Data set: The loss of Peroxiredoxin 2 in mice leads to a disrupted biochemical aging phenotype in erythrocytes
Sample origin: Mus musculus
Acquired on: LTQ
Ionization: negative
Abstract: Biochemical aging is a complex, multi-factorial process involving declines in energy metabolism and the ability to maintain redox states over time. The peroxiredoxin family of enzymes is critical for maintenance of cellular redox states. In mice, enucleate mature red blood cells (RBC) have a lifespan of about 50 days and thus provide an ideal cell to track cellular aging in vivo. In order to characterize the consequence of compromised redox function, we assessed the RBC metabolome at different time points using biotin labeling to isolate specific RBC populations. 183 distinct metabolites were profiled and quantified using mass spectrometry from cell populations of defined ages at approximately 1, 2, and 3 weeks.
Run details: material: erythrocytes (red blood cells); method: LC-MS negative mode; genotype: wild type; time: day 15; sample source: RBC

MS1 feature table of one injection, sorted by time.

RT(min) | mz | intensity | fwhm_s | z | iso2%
5.88 | 280.4 | 4.7e3 | 8 | - | -
5.88 | 881.3 | 4.5e3 | 3 | - | -
5.88 | 554.4 | 4.3e3 | 5 | - | -
5.88 | 234.3 | 4.3e3 | 16 | - | -
5.88 | 563.6 | 4.1e3 | 11 | - | -
5.88 | 705.9 | 3.8e3 | 2 | - | -
5.88 | 641.5 | 3.5e3 | 2 | - | -
5.88 | 336.5 | 3.5e3 | 10 | - | -
5.88 | 686.6 | 2.8e3 | 7 | - | -
5.89 | 882.1 | 1.2e4 | 10 | - | -
5.89 | 639.7 | 9.7e3 | 11 | - | -
5.89 | 794.6 | 6.0e3 | 14 | - | -
5.89 | 709.3 | 5.9e3 | 3 | - | -
5.89 | 453.4 | 5.1e3 | 6 | - | -
5.89 | 829.9 | 4.5e3 | 4 | - | -
5.89 | 705.0 | 4.0e3 | 6 | - | -
5.89 | 901.8 | 3.4e3 | 2 | - | -
5.89 | 435.4 | 2.9e3 | 3 | - | -
5.89 | 579.7 | 2.2e3 | 3 | - | -
5.89 | 591.7 | 2.1e3 | 4 | - | -
5.89 | 569.9 | 1.0e4 | 3 | - | -
5.89 | 780.1 | 1.0e4 | 9 | - | -
5.89 | 524.8 | 9.1e3 | 3 | - | -
5.89 | 249.3 | 8.4e3 | 9 | - | -
5.89 | 543.0 | 6.2e3 | 3 | - | -
5.89 | 244.2 | 5.7e3 | 17 | - | -
5.89 | 597.2 | 4.5e3 | 4 | - | -
5.89 | 654.6 | 4.4e3 | 5 | - | -
5.89 | 497.4 | 3.9e3 | 6 | - | -
5.89 | 678.5 | 3.2e3 | 8 | - | -
5.90 | 411.5 | 8.9e3 | 4 | - | -
5.90 | 721.5 | 6.3e3 | 5 | - | -
5.90 | 849.3 | 5.6e3 | 6 | - | -
5.90 | 692.8 | 4.9e3 | 3 | - | -
5.90 | 866.7 | 4.7e3 | 5 | - | -
5.90 | 193.2 | 4.7e3 | 17 | - | -
5.90 | 338.5 | 4.3e3 | 3 | - | -
5.90 | 901.0 | 3.1e3 | 3 | - | -
5.90 | 724.3 | 3.0e3 | 6 | - | -
5.91 | 399.5 | 7.3e3 | 4 | - | -
5.91 | 457.4 | 5.2e3 | 5 | - | -
5.91 | 802.4 | 4.4e3 | 3 | - | -
5.91 | 609.6 | 4.1e3 | 3 | - | -
5.91 | 440.4 | 3.0e3 | 9 | - | -
5.91 | 237.3 | 2.9e3 | 3 | - | -
5.92 | 420.5 | 1.2e4 | 21 | - | -
5.92 | 887.9 | 1.1e4 | 6 | - | -
5.92 | 622.7 | 9.2e3 | 24 | - | -
5.92 | 278.3 | 8.7e3 | 6 | - | -
5.92 | 570.1 | 6.1e3 | 2 | - | -
5.92 | 315.3 | 5.4e3 | 15 | - | -
5.92 | 632.7 | 4.7e3 | 8 | - | -
5.92 | 202.2 | 4.3e3 | 4 | - | -
5.92 | 263.3 | 4.0e3 | 10 | - | -
5.92 | 823.4 | 3.8e3 | 4 | - | -
5.92 | 289.2 | 3.2e3 | 6 | - | -
5.92 | 892.4 | 3.2e3 | 2 | - | -
5.92 | 521.5 | 3.1e3 | 10 | - | -
5.92 | 711.5 | 2.3e3 | 2 | - | -
5.92 | 397.5 | 9.6e3 | 3 | - | -
5.92 | 412.4 | 6.2e3 | 2 | - | -
5.92 | 438.5 | 5.4e3 | 5 | - | -
5.92 | 321.5 | 3.8e3 | 8 | - | -
5.92 | 389.2 | 3.6e3 | 8 | - | -
5.93 | 813.5 | 8.6e3 | 5 | 1 | -
5.93 | 462.4 | 6.3e3 | 2 | - | -
5.93 | 374.4 | 6.0e3 | 4 | - | -
5.93 | 628.5 | 5.4e3 | 6 | - | -
5.93 | 461.1 | 5.4e3 | 3 | - | -
5.93 | 680.6 | 4.7e3 | 6 | - | -
5.93 | 716.4 | 4.1e3 | 3 | - | -
5.93 | 204.2 | 3.7e3 | 2 | - | -
5.93 | 807.6 | 2.9e3 | 3 | - | -
5.93 | 684.0 | 2.1e3 | 4 | - | -
5.94 | 473.3 | 1.3e4 | 8 | - | -
5.94 | 328.8 | 1.3e4 | 5 | - | -
5.94 | 637.5 | 8.5e3 | 2 | - | -
5.94 | 872.5 | 8.2e3 | 2 | - | -
5.94 | 777.6 | 8.2e3 | 2 | - | -
5.94 | 412.9 | 5.7e3 | 6 | - | -
5.94 | 781.0 | 5.3e3 | 13 | - | -
5.94 | 737.9 | 4.6e3 | 3 | - | -
5.94 | 467.6 | 3.9e3 | 3 | - | -
5.94 | 703.4 | 3.4e3 | 4 | - | -
5.94 | 427.4 | 3.3e3 | 7 | - | -
5.94 | 826.6 | 3.3e3 | 2 | - | -
5.94 | 868.3 | 1.0e4 | 5 | 1 | -
5.94 | 465.4 | 8.4e3 | 1 | - | -
5.94 | 689.3 | 6.0e3 | 4 | - | -
5.94 | 466.5 | 5.1e3 | 4 | - | -
5.94 | 142.5 | 5.0e3 | 4 | - | -
5.94 | 273.2 | 2.9e3 | 8 | - | -
5.94 | 691.9 | 2.7e3 | 3 | - | -
5.95 | 828.5 | 1.1e4 | 5 | 1 | -
5.95 | 719.6 | 1.0e4 | 17 | 1 | -
5.95 | 520.6 | 7.1e3 | 5 | - | -
5.95 | 295.3 | 6.5e3 | 9 | - | -
5.95 | 275.1 | 5.1e3 | 8 | - | -
5.95 | 704.5 | 4.6e3 | 3 | - | -
5.95 | 683.3 | 4.3e3 | 1 | - | -
5.95 | 850.5 | 4.2e3 | 5 | - | -
5.95 | 851.5 | 4.1e3 | 5 | - | -
5.95 | 493.5 | 4.0e3 | 4 | - | -
5.95 | 444.2 | 3.2e3 | 4 | - | -
5.95 | 733.6 | 2.6e3 | 2 | - | -
5.95 | 244.0 | 2.6e3 | 4 | - | -
5.95 | 378.4 | 2.4e3 | 4 | - | -
5.96 | 250.3 | 1.0e4 | 13 | - | -
5.96 | 623.6 | 5.5e3 | 5 | 1 | -
5.96 | 154.2 | 5.3e3 | 12 | - | -
5.96 | 337.4 | 4.9e3 | 2 | - | -
5.96 | 690.3 | 4.4e3 | 6 | - | -
5.96 | 467.4 | 4.0e3 | 3 | - | -
5.96 | 618.5 | 2.4e3 | 3 | - | -
5.96 | 432.4 | 2.3e3 | 3 | - | -
5.96 | 663.7 | 1.1e4 | 18 | - | -
5.96 | 645.7 | 1.0e4 | 18 | - | -
5.96 | 647.7 | 9.9e3 | 13 | - | -
5.96 | 398.8 | 7.7e3 | 7 | - | -
5.96 | 355.0 | 4.8e3 | 8 | - | -
5.96 | 380.5 | 4.4e3 | 8 | - | -
5.96 | 379.3 | 3.4e3 | 7 | - | -
5.96 | 669.9 | 3.4e3 | 3 | - | -
5.96 | 613.3 | 1.6e3 | 3 | - | -
5.97 | 867.2 | 8.8e3 | 4 | - | -
5.97 | 866.0 | 8.2e3 | 8 | - | -
5.97 | 849.4 | 6.8e3 | 2 | - | -
5.97 | 595.9 | 6.2e3 | 3 | - | -
5.97 | 721.1 | 5.9e3 | 4 | - | -
5.97 | 251.4 | 5.8e3 | 5 | - | -
5.97 | 338.4 | 4.5e3 | 3 | - | -
5.97 | 391.3 | 4.1e3 | 3 | - | -
5.97 | 750.6 | 3.8e3 | 7 | - | -
5.97 | 235.2 | 3.6e3 | 6 | - | -
5.98 | 695.9 | 9.1e3 | 4 | 1 | -
5.98 | 463.7 | 6.8e3 | 9 | - | -
5.98 | 368.5 | 6.3e3 | 4 | - | -
5.98 | 413.3 | 4.4e3 | 9 | - | -
5.98 | 247.2 | 4.3e3 | 7 | - | -
5.98 | 456.4 | 3.9e3 | 13 | - | -
5.98 | 853.6 | 3.8e3 | 3 | - | -
5.98 | 226.2 | 3.5e3 | 3 | - | -
5.98 | 781.7 | 3.2e3 | 3 | - | -
5.98 | 824.5 | 2.7e3 | 5 | - | -
5.98 | 349.4 | 2.0e3 | 4 | - | -
5.98 | 328.9 | 1.3e4 | 11 | - | -
5.98 | 634.2 | 1.2e4 | 4 | - | -
5.98 | 566.6 | 1.1e4 | 16 | - | -
5.98 | 649.7 | 6.5e3 | 10 | - | -
5.98 | 592.4 | 6.4e3 | 5 | - | -
5.98 | 356.8 | 5.9e3 | 8 | - | -
5.98 | 429.4 | 5.4e3 | 3 | - | -
5.98 | 676.8 | 5.0e3 | 3 | - | -
5.98 | 581.9 | 4.9e3 | 5 | - | -
5.98 | 737.4 | 4.4e3 | 2 | - | -
5.98 | 424.5 | 4.3e3 | 9 | - | -
5.98 | 494.7 | 3.6e3 | 3 | - | -
5.98 | 534.3 | 3.3e3 | 5 | - | -
5.99 | 665.1 | 1.1e4 | 3 | - | -
5.99 | 716.6 | 9.4e3 | 7 | - | -
5.99 | 407.8 | 7.1e3 | 9 | - | -
5.99 | 637.2 | 6.5e3 | 3 | - | -
5.99 | 732.6 | 5.3e3 | 9 | - | -
5.99 | 633.8 | 5.0e3 | 4 | - | -
5.99 | 768.5 | 4.8e3 | 7 | - | -
5.99 | 216.4 | 4.0e3 | 4 | - | -
5.99 | 371.3 | 3.7e3 | 3 | - | -
5.99 | 376.3 | 3.5e3 | 8 | - | -
5.99 | 487.3 | 3.5e3 | 3 | - | -
5.99 | 224.2 | 3.3e3 | 12 | - | -
5.99 | 414.2 | 3.1e3 | 3 | - | -
5.99 | 361.3 | 2.8e3 | 3 | - | -
5.99 | 578.6 | 2.2e3 | 6 | - | -
6.00 | 167.1 | 1.2e4 | 34 | - | -
6.00 | 339.4 | 1.1e4 | 7 | - | -
6.00 | 131.2 | 8.6e3 | 19 | - | -
6.00 | 357.3 | 7.7e3 | 5 | - | -
6.00 | 111.2 | 7.6e3 | 6 | - | -
6.00 | 863.1 | 7.0e3 | 5 | - | -
6.00 | 455.5 | 7.0e3 | 3 | - | -
6.00 | 340.4 | 5.8e3 | 3 | - | -
6.00 | 342.6 | 5.0e3 | 6 | - | -
6.00 | 738.4 | 5.0e3 | 8 | - | -
6.00 | 300.4 | 4.7e3 | 18 | - | -
6.00 | 461.6 | 4.3e3 | 10 | - | -
6.00 | 477.6 | 4.0e3 | 15 | - | -
6.00 | 802.8 | 3.8e3 | 5 | - | -
6.00 | 609.7 | 3.6e3 | 4 | - | -
6.00 | 612.5 | 3.2e3 | 5 | - | -
6.00 | 302.5 | 3.0e3 | 5 | - | -
6.00 | 458.8 | 3.0e3 | 5 | - | -
6.00 | 486.5 | 2.8e3 | 2 | - | -
6.00 | 931.3 | 2.2e3 | 3 | - | -
6.01 | 339.2 | 1.1e4 | 5 | - | -
6.01 | 169.2 | 7.6e3 | 10 | - | -
6.01 | 400.6 | 7.4e3 | 4 | - | -
6.01 | 694.5 | 7.1e3 | 5 | - | -
6.01 | 640.6 | 5.7e3 | 3 | - | -
6.01 | 355.6 | 4.7e3 | 4 | - | -
6.01 | 850.2 | 4.6e3 | 10 | - | -
